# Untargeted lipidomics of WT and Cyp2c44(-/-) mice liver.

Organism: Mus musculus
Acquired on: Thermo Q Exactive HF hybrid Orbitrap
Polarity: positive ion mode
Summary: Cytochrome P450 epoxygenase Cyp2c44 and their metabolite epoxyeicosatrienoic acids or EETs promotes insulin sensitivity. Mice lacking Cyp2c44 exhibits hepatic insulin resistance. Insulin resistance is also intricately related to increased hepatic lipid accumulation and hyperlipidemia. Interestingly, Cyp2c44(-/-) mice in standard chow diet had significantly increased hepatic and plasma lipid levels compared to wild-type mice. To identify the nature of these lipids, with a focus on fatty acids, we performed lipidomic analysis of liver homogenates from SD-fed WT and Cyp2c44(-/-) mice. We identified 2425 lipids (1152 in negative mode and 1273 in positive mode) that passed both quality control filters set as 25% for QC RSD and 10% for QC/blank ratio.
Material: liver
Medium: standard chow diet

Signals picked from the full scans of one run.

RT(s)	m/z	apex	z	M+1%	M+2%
483	650.536	1.7e6	1	50	-
483	906.599	1.6e6	1	43	-
483	838.598	1.4e6	1	42	-
483	478.388	1.4e6	1	34	-
483	677.430	1.3e6	-	-	-
483	748.547	9.4e5	-	-	-
483	717.557	9.4e5	-	-	-
484	694.460	8.4e6	1	44	-
484	826.597	6.0e6	1	47	20
484	938.745	4.3e6	1	59	18
484	587.467	3.4e6	-	-	-
484	652.551	1.7e6	1	46	-
485	1592.065	6.5e6	1	97	-
485	736.491	5.9e6	1	48	-
485	926.576	4.8e6	1	44	-
485	623.504	4.6e6	1	43	-
485	840.589	3.3e6	1	53	-
485	883.534	3.0e6	1	53	-
485	802.597	2.4e6	1	43	-
485	624.593	1.8e6	1	35	-
485	1501.006	1.2e6	-	-	-
485	848.543	1.2e6	-	-	-
486	1542.049	9.6e6	1	95	55
486	1560.096	7.0e6	1	93	-
486	1584.097	6.3e6	1	106	-
486	1566.049	4.4e6	1	106	102
486	816.552	1.8e6	-	-	-
486	678.510	9.7e5	-	-	-
486	704.523	8.6e6	1	41	-
486	590.480	4.4e6	1	40	-
486	573.451	3.4e6	-	-	-
486	574.483	3.0e6	1	45	-
486	835.600	2.4e6	-	-	-
486	539.445	2.4e6	1	43	-
486	283.205	2.1e6	1	20	-
486	300.993	2.0e6	-	-	-
486	607.509	1.5e6	-	-	-
487	834.528	9.6e6	1	45	-
487	462.146	3.5e6	1	32	20
487	742.539	3.3e6	1	44	-
487	592.493	1.4e6	-	-	-
487	1550.012	1.4e6	1	116	82
487	445.367	1.1e6	1	38	-
488	839.554	7.5e6	-	-	-
488	1594.080	6.1e6	1	91	-
488	201.638	6.1e6	2	13	-
488	790.575	5.0e6	1	48	-
488	201.644	4.8e6	-	-	-
488	201.889	3.2e6	-	-	-
488	201.895	2.4e6	-	-	-
488	806.149	2.1e6	1	51	-
488	882.600	2.0e6	1	67	-
488	752.524	1.3e6	-	-	-
488	828.554	1.3e6	-	-	-
489	1545.068	5.0e6	-	-	-
489	852.610	4.6e6	1	56	-
489	1486.083	3.9e6	-	-	-
489	1548.092	2.3e6	1	113	-
489	865.573	2.3e6	-	-	-
489	764.559	1.4e6	1	54	-
489	634.508	9.5e5	-	-	-
490	1510.080	5.4e6	1	93	-
490	429.372	5.2e6	1	36	-
490	844.586	1.8e6	1	64	-
492	523.450	6.4e6	1	40	10
492	333.206	3.7e6	-	-	-
492	1518.049	2.9e6	1	112	-
492	315.195	1.9e6	1	26	-
492	1542.042	1.3e6	-	-	-
492	1494.051	1.2e6	1	109	-
492	267.210	1.1e6	-	-	-
494	599.503	7.7e6	1	42	10
494	475.377	6.5e6	1	31	7
494	859.535	5.8e6	1	47	12
494	858.600	4.8e6	-	-	-
494	814.539	3.8e6	1	57	-
494	816.593	3.1e6	1	48	-
494	885.552	1.8e6	1	57	-
494	760.203	8.1e6	1	77	67
494	1550.111	5.7e6	-	-	-
494	625.521	3.6e6	1	40	-
494	788.055	2.1e6	-	-	-
495	606.472	7.7e6	1	42	-
495	704.524	4.9e6	-	-	-
495	821.587	3.0e6	-	-	-
495	718.540	2.9e6	-	-	-
495	700.236	2.7e6	-	-	-
495	1574.110	2.7e6	1	115	-
495	750.510	2.1e6	-	-	-
495	785.517	1.3e6	-	-	-
495	601.461	1.2e6	-	-	-
496	806.685	3.2e6	-	-	-
496	208.142	2.1e6	-	-	-
496	806.406	1.8e6	-	-	-
496	208.148	1.5e6	-	-	-
496	784.515	1.1e6	-	-	-
496	208.393	1.0e6	-	-	-
497	201.889	5.7e6	-	-	-
497	806.711	3.3e6	-	-	-
497	800.893	2.7e6	-	-	-
497	812.309	2.6e6	-	-	-
497	801.886	1.4e6	-	-	-
497	813.323	1.3e6	-	-	-
500	201.644	8.0e6	-	-	-
500	201.895	4.1e6	-	-	-
500	806.993	3.0e6	-	-	-
500	812.263	2.2e6	-	-	-
500	1550.111	7.8e6	1	77	59
500	1544.065	6.5e6	1	111	-
500	1570.081	6.3e6	1	96	-
500	1576.127	5.8e6	1	95	57
500	714.507	3.9e6	1	52	-
500	1520.069	2.9e6	1	81	-
500	852.559	2.3e6	-	-	-
500	807.714	1.7e6	-	-	-
500	776.520	1.1e6	-	-	-
502	796.584	7.7e6	1	44	-
502	630.510	6.4e6	-	-	-
502	557.456	5.5e6	-	-	-
502	902.576	5.0e6	1	56	-
502	780.554	4.4e6	1	43	-
502	719.572	3.6e6	-	-	-
502	766.575	2.3e6	-	-	-
502	285.221	1.8e6	-	-	-
502	878.576	1.7e6	1	54	-
502	269.226	1.6e6	-	-	-
502	489.393	1.4e6	-	-	-
502	538.554	1.0e6	-	-	-
502	202.141	4.4e6	-	-	-
502	202.148	3.1e6	-	-	-
502	202.393	2.2e6	-	-	-
502	202.399	1.5e6	-	-	-
503	783.505	3.4e6	-	-	-
503	300.989	2.4e6	-	-	-
505	782.974	2.9e6	1	51	-
506	1572.095	7.5e6	1	107	61
506	782.637	6.9e6	1	44	-
506	541.461	2.1e6	-	-	-
507	706.539	7.7e6	1	45	-
507	656.525	5.5e6	1	51	16
507	1578.143	4.4e6	1	96	42
507	1496.065	2.8e6	1	107	57
507	846.601	2.5e6	-	-	-
507	791.578	2.2e6	-	-	-
508	758.651	7.5e6	1	42	13
508	758.635	5.4e6	1	41	-
508	758.675	3.2e6	1	43	-
508	818.606	2.0e6	1	64	-
509	758.699	2.1e6	-	-	-
509	379.026	1.5e6	2	49	-
509	379.277	1.4e6	-	-	-
509	1516.359	1.3e6	1	110	-
510	1461.133	2.4e6	1	96	48
511	836.546	3.5e6	1	47	16
511	762.581	3.4e6	1	14	-
511	763.770	2.3e6	-	-	-
511	753.425	2.3e6	-	-	-
511	738.646	1.2e6	1	37	-
511	754.417	1.1e6	-	-	-
511	764.783	1.1e6	-	-	-
512	1528.032	5.6e6	1	83	83
512	1554.046	2.6e6	1	97	49
512	1423.073	2.4e6	1	117	-
512	887.565	1.2e6	1	51	-
513	632.525	6.1e6	-	-	-
513	792.590	4.0e6	1	46	-
513	627.535	1.3e6	1	37	-
513	784.992	1.2e6	-	-	-
514	823.605	3.7e6	-	-	-
514	1498.081	3.4e6	1	99	-
514	1504.033	2.7e6	1	124	-
514	1562.108	1.3e6	1	89	-
514	745.559	1.1e6	-	-	-
514	770.571	1.1e6	-	-	-
514	1536.096	9.9e5	1	107	-
515	1506.046	6.4e6	1	79	38
515	1592.158	6.3e6	1	84	95
515	812.544	5.4e6	1	50	14
515	1580.159	5.3e6	1	98	-
515	1556.158	3.8e6	1	81	-
515	1480.033	3.0e6	1	99	-
515	1530.145	2.5e6	1	106	-
515	600.498	2.4e6	1	37	-
515	1512.093	1.3e6	1	99	-
516	1574.111	7.5e6	1	95	-
516	820.623	2.6e6	1	54	-
516	752.608	2.0e6	-	-	-
516	880.590	1.6e6	1	51	-
517	208.646	9.5e6	2	15	-
517	720.554	7.3e6	1	51	10
517	208.653	7.0e6	2	16	-
517	748.529	6.8e6	1	58	-
517	778.539	5.1e6	1	47	-
517	208.897	5.0e6	-	-	-
517	208.903	3.5e6	-	-	-
517	708.557	3.4e6	1	41	-
517	1456.034	2.6e6	1	76	-
517	203.179	2.3e6	-	-	-
517	300.986	1.9e6	-	-	-
517	369.351	1.9e6	1	23	-
